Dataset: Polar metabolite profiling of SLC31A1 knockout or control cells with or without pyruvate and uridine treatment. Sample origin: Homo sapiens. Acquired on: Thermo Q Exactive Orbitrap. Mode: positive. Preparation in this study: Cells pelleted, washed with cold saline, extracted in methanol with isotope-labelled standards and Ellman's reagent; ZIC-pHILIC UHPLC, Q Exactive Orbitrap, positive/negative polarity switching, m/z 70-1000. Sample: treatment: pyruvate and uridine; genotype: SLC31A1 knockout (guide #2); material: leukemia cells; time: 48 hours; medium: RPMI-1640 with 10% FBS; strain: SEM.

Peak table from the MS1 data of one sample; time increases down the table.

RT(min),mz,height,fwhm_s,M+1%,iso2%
18.88,652.765,4.9e4,31,-,-
18.88,854.733,4.0e4,34,-,-
18.88,736.747,3.6e4,36,-,-
18.88,900.763,3.0e4,28,-,-
18.90,402.881,1.3e5,36,-,-
18.90,424.863,1.1e5,31,-,-
18.90,486.864,7.8e4,29,-,-
18.90,630.780,6.8e4,33,-,-
18.90,692.779,6.6e4,33,-,-
18.90,754.777,4.8e4,30,-,-
18.93,670.801,7.5e4,36,-,-
18.96,380.873,3.6e5,31,-,-
18.96,446.845,2.4e5,30,-,-
18.96,128.950,6.7e4,8,-,-
18.96,546.804,6.2e4,39,-,-
18.96,698.788,4.4e4,26,-,-
18.96,530.830,4.3e4,28,-,-
18.98,568.781,1.4e5,34,-,-
18.98,552.811,8.6e4,26,-,-
18.98,464.881,6.7e4,34,-,-
18.98,674.741,6.0e4,28,-,-
18.98,608.776,5.7e4,34,-,-
18.98,508.846,5.6e4,28,-,-
18.98,286.928,4.9e4,30,-,-
18.98,654.826,4.1e4,30,-,-
18.98,614.806,3.7e4,23,-,-
18.98,676.804,3.7e4,25,-,-
18.98,798.744,3.5e4,23,-,-
18.98,592.801,3.2e4,23,-,-
18.98,658.772,3.1e4,22,-,-
18.98,716.824,3.0e4,25,-,-
19.01,486.838,1.1e5,26,-,-
19.01,144.982,8.0e4,113,-,-
19.01,314.902,5.9e4,31,-,-
19.01,636.790,4.3e4,23,-,-
19.03,484.895,4.9e4,39,-,-
19.03,592.827,4.2e4,25,-,-
19.03,838.757,3.7e4,28,-,-
19.03,206.943,3.1e4,44,-,-
19.14,302.901,3.2e4,54,-,-
19.14,132.102,3.1e4,40,-,-
19.22,374.853,3.1e4,50,-,-
19.29,120.066,5.2e4,119,-,-
19.32,172.133,9.7e4,117,-,-
19.35,194.085,3.3e4,95,-,-
19.35,143.082,2.9e4,86,-,-
19.37,226.180,1.1e5,121,18,-
19.37,216.868,3.0e4,31,-,-
19.45,208.154,4.2e4,93,-,-
19.45,149.060,3.4e4,76,-,-
19.55,324.855,3.0e4,36,-,-
19.61,191.128,1.4e5,99,-,-
19.61,242.910,5.4e4,44,-,-
19.61,234.923,3.1e4,39,-,-
19.63,244.190,8.2e4,111,-,-
19.63,338.852,3.2e4,34,-,-
19.68,176.092,3.0e4,84,-,-
19.71,119.040,8.2e4,59,-,-
19.74,125.038,3.0e4,49,-,-
19.76,143.040,2.7e5,69,-,-
19.76,202.918,7.0e4,47,-,-
19.76,139.018,6.0e4,58,-,-
19.76,190.107,4.8e4,102,-,-
19.76,250.988,3.0e4,98,-,-
19.79,226.937,5.5e4,61,-,-
19.79,241.155,3.8e4,98,-,-
19.79,292.908,3.8e4,69,-,-
19.79,240.142,2.9e4,53,-,-
19.82,179.061,1.3e5,58,-,-
19.82,180.044,7.7e4,64,-,-
19.84,312.900,6.4e4,34,-,-
19.87,218.949,9.1e4,55,-,-
19.87,460.821,3.5e4,30,-,-
19.89,296.925,1.6e5,23,-,-
19.89,239.027,6.9e4,30,-,-
19.89,390.876,6.9e4,19,-,-
19.89,141.051,3.8e4,59,-,-
19.92,182.077,1.3e5,70,-,-
19.92,137.050,7.9e4,59,-,-
19.92,198.001,6.9e4,39,-,-
19.92,164.930,3.2e4,50,-,-
19.92,378.899,3.1e4,11,-,-
19.95,164.067,3.3e5,80,5,4
19.95,123.040,1.8e5,81,-,-
19.95,197.017,1.4e5,38,-,-
19.95,315.970,9.3e4,20,-,-
19.95,297.959,9.0e4,19,-,-
19.95,378.872,7.2e4,33,-,-
19.95,362.897,6.5e4,34,-,-
19.95,300.896,4.5e4,39,-,-
19.95,219.983,4.4e4,34,-,-
19.95,400.855,4.1e4,22,-,-
19.95,280.983,3.3e4,13,-,-
19.95,340.915,3.0e4,27,-,-
19.97,186.944,9.2e4,33,17,17
19.97,422.863,4.5e4,20,-,-
19.97,394.846,3.0e4,31,-,-
